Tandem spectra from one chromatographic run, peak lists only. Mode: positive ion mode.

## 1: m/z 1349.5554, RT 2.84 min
358.1394 (1), 1342.8837 (1), 1343.2189 (2), 1343.5505 (5), 1343.8861 (5), 1344.2209 (4), 1344.5520 (3), 1344.8879 (1), 1345.2123 (1), 1349.5570 (100)

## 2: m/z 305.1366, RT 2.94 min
241.1085 (9), 242.1188 (6), 244.1109 (7), 247.1351 (11), 259.1192 (100), 260.0933 (7), 260.1216 (17), 260.1724 (5), 272.1087 (5), 287.1237 (54), 288.1299 (10), 305.1347 (15)

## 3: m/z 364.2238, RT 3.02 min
240.0638 (5), 246.1113 (5), 249.1255 (4), 259.0422 (5), 265.1545 (100), 266.1585 (8), 267.1402 (4), 267.1625 (5), 272.1279 (11), 273.0745 (5), 273.1284 (4), 276.0841 (5), 277.0558 (5), 285.1879 (4), 289.1093 (4), 298.1423 (4), 316.1238 (4), 318.1823 (4), 325.2165 (4), 327.0496 (4), 331.0781 (4), 338.2053 (5), 342.1831 (5), 344.1472 (4), 347.1830 (21), 348.1866 (14), 362.1541 (5), 362.2074 (4)

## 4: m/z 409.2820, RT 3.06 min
276.2064 (5), 346.2491 (3), 374.2448 (1), 391.2709 (100), 392.2744 (16), 393.2766 (2), 409.2808 (24)

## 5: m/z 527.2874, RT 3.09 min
247.1332 (100), 248.1366 (12), 264.1233 (4), 281.1497 (44), 282.1529 (7), 283.1446 (13), 284.1478 (2), 311.1389 (10), 312.1430 (2), 365.1861 (1), 410.2066 (3), 428.2182 (4), 429.2206 (1)

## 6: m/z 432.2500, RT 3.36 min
250.1282 (2), 255.1117 (3), 259.0607 (3), 272.1270 (4), 275.0987 (3), 284.1300 (3), 289.0711 (5), 290.0786 (2), 300.1223 (3), 309.1954 (6), 318.0765 (3), 326.2231 (14), 327.2269 (3), 334.0929 (20), 335.1010 (4), 344.1928 (2), 356.1442 (4), 372.2306 (8), 386.1722 (3), 403.1642 (8), 414.2398 (100), 415.2403 (25), 416.2461 (5), 428.7237 (3), 429.1760 (3), 430.1307 (2), 430.1541 (3), 432.2492 (42)

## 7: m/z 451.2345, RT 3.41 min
258.1607 (42), 259.1641 (6), 286.1548 (13), 287.1577 (6), 287.1754 (2), 290.1044 (3), 302.7055 (2), 304.1993 (2), 307.1212 (3), 307.1443 (2), 307.1704 (3), 330.1285 (2), 335.1395 (100), 336.1432 (13), 337.2025 (3), 348.1086 (3), 350.1095 (2), 352.1649 (19), 366.1172 (3), 386.1570 (3), 402.1562 (3), 417.1772 (6), 428.1927 (3), 434.1937 (3), 435.2090 (4), 448.2235 (3), 448.2434 (3), 449.2092 (6)

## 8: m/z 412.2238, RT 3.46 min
250.1673 (2), 259.1097 (2), 265.1558 (7), 267.1491 (22), 273.0722 (2), 274.1038 (2), 276.1365 (2), 287.1053 (2), 295.1463 (2), 296.1288 (2), 313.1555 (100), 314.1587 (16), 320.1311 (3), 321.1314 (2), 333.0029 (2), 345.2617 (3), 346.2662 (2), 350.1395 (2), 355.1675 (2), 364.1544 (2), 365.1586 (2), 366.1569 (2), 367.2464 (2), 368.1758 (3), 369.1798 (2), 391.2857 (3), 392.2538 (4), 410.2188 (2)

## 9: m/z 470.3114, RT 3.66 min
308.1587 (1), 452.3009 (100), 453.3047 (26), 454.3053 (5), 470.3113 (65)

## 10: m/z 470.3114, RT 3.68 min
263.0909 (1), 301.0984 (1), 308.1617 (2), 313.1279 (1), 314.1125 (2), 390.6933 (1), 452.2567 (1), 452.3007 (100), 452.3554 (1), 453.3040 (30), 454.3091 (6), 455.7126 (2), 463.4015 (1), 466.2957 (1), 468.1488 (1), 470.3116 (69)

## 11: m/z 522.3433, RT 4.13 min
252.1913 (2), 265.1560 (2), 267.1512 (7), 273.1469 (2), 279.1716 (11), 280.1743 (2), 291.1511 (2), 295.1442 (5), 331.1991 (8), 354.1913 (3), 367.7038 (2), 394.2130 (2), 412.2717 (2), 421.1038 (2), 421.2193 (3), 444.1663 (2), 445.2578 (2), 460.3406 (2), 486.3232 (7), 487.3284 (4), 504.3313 (100), 505.3354 (32), 506.3388 (4), 507.1730 (2), 518.3099 (2), 519.3121 (2), 520.3217 (2), 522.3407 (8)

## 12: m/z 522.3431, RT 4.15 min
236.1497 (4), 267.1502 (4), 273.1474 (6), 279.1697 (15), 280.1768 (4), 294.1404 (4), 295.1422 (9), 331.1992 (16), 356.2088 (4), 392.2163 (3), 394.2118 (5), 408.2318 (4), 420.2197 (3), 426.2356 (5), 431.1651 (4), 433.0413 (3), 442.3281 (4), 463.3069 (4), 486.3195 (11), 487.3226 (4), 490.3161 (3), 504.3320 (100), 505.3349 (56), 506.3405 (13), 519.3171 (3), 520.2745 (3), 520.3228 (5), 522.3418 (18)

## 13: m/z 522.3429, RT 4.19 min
259.0869 (5), 261.1612 (5), 273.1449 (10), 279.1718 (18), 281.0800 (5), 286.1479 (5), 331.2017 (12), 332.1989 (6), 353.2312 (7), 357.1828 (6), 361.1797 (5), 375.2096 (8), 417.1916 (6), 419.1996 (6), 441.9473 (5), 449.2316 (5), 478.1753 (6), 486.3199 (8), 490.3161 (6), 492.1647 (7), 504.3320 (100), 505.3346 (29), 506.3355 (7), 508.3210 (11), 518.2673 (5), 519.2562 (12), 519.2847 (10), 522.3423 (15)

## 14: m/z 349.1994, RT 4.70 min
259.1956 (3), 268.0770 (3), 269.1561 (12), 273.0715 (4), 277.2144 (4), 284.1684 (4), 295.2282 (10), 311.1637 (4), 331.1887 (100), 332.1908 (27), 347.1848 (9)

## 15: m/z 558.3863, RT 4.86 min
268.1907 (10), 285.2171 (25), 291.1336 (8), 295.2012 (20), 306.1447 (8), 308.1608 (52), 309.1636 (11), 313.2122 (77), 314.2151 (18), 324.1560 (68), 325.1586 (10), 325.1852 (11), 326.1700 (15), 330.2390 (11), 423.2609 (8), 424.2441 (8), 441.2713 (25), 488.3118 (9), 504.3309 (60), 505.3344 (31), 506.3231 (100), 507.3269 (32), 522.3171 (15), 523.3480 (34), 524.3331 (81), 525.3367 (30), 540.3759 (40), 541.3793 (15)

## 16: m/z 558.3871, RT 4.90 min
268.1918 (8), 285.2165 (21), 291.1348 (8), 291.2155 (11), 295.2024 (18), 308.1607 (28), 309.1653 (8), 313.2122 (62), 314.2165 (14), 324.1554 (100), 325.1598 (8), 326.1707 (7), 330.2395 (8), 384.2247 (9), 441.2687 (17), 504.3070 (13), 504.3318 (47), 505.3351 (25), 506.3221 (59), 507.3261 (18), 522.3168 (14), 522.3412 (9), 523.3206 (7), 523.3492 (18), 524.3322 (47), 525.3363 (17), 540.3754 (29), 541.3752 (9)

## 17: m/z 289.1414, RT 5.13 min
249.1501 (12), 273.1493 (100), 274.1540 (10)

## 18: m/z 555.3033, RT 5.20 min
260.0681 (1), 271.1303 (21), 272.1339 (4), 273.1402 (1), 275.0380 (2), 281.0792 (2), 287.1622 (1), 289.1418 (100), 290.1449 (23), 291.1457 (1), 293.0489 (2), 307.1525 (3), 324.1552 (5), 330.1689 (2), 355.0668 (1), 504.3316 (3), 521.1175 (1), 522.3151 (1), 523.3160 (1), 533.1992 (3), 534.2005 (1)

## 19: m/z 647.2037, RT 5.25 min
253.0491 (2), 281.0813 (42), 282.0847 (5), 283.0870 (1), 521.1243 (100), 522.1274 (28), 523.1312 (3), 593.1740 (1), 611.1826 (5), 612.1849 (2)

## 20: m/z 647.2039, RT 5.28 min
253.0496 (2), 281.0813 (40), 282.0850 (5), 283.0860 (1), 521.1243 (100), 522.1273 (30), 523.1289 (5), 593.1705 (3), 611.1825 (15), 612.1852 (6), 613.1873 (2)

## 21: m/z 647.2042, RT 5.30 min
253.0487 (2), 281.0814 (42), 282.0842 (6), 283.0859 (1), 521.1238 (100), 522.1271 (30), 523.1295 (5), 593.1694 (5), 594.1729 (2), 611.1813 (19), 612.1855 (10), 613.1866 (1)

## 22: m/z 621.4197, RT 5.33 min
540.0023 (1), 621.4197 (100)

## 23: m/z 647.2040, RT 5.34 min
253.0477 (2), 281.0816 (44), 282.0840 (8), 371.1377 (1), 521.1240 (100), 522.1281 (31), 523.1276 (8), 524.1306 (1), 535.1371 (3), 536.1408 (2), 593.1707 (6), 594.1760 (2), 595.1788 (1), 611.1820 (27), 612.1865 (12), 613.1880 (1), 629.1926 (1), 644.0090 (2)

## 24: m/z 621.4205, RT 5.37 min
621.4202 (100)

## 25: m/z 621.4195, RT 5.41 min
540.0071 (1), 621.4201 (100)

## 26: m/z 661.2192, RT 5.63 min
253.0486 (1), 281.0810 (19), 282.0851 (2), 521.1236 (52), 522.1263 (18), 523.1299 (3), 535.1397 (100), 536.1423 (24), 537.1454 (4), 538.1557 (2), 593.1707 (7), 594.1747 (2), 611.1801 (3), 612.1845 (2), 625.1953 (1)

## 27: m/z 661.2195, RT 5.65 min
281.0813 (17), 282.0847 (3), 521.1238 (47), 522.1270 (13), 523.1299 (3), 535.1398 (100), 536.1430 (26), 537.1446 (4), 538.1551 (3), 593.1713 (7), 594.1739 (3), 611.1830 (5), 612.1851 (2), 625.1968 (1)

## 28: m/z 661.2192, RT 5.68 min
281.0813 (11), 282.0841 (2), 521.1239 (31), 522.1265 (10), 523.1307 (2), 535.1398 (100), 536.1429 (27), 537.1449 (4), 538.1558 (2), 593.1714 (10), 594.1739 (4), 611.1815 (11), 612.1855 (4), 625.1978 (2)

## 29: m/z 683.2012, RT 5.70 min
543.1050 (8), 544.1077 (2), 545.1106 (1), 575.1323 (100), 576.1353 (35), 577.1392 (4), 578.1493 (3), 651.1760 (1), 679.4610 (18), 680.4641 (9), 681.4666 (4), 683.2010 (24)

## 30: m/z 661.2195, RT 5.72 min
281.0811 (9), 521.1238 (18), 522.1277 (5), 535.1399 (100), 536.1429 (26), 537.1450 (4), 538.1551 (2), 593.1713 (13), 594.1741 (5), 611.1822 (14), 612.1854 (6), 613.1887 (1), 625.1969 (2), 626.1994 (1)

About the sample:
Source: Fungus (unidentified, possibly Aspergillus)
Setting: brine lake
Tags: Aspergillus
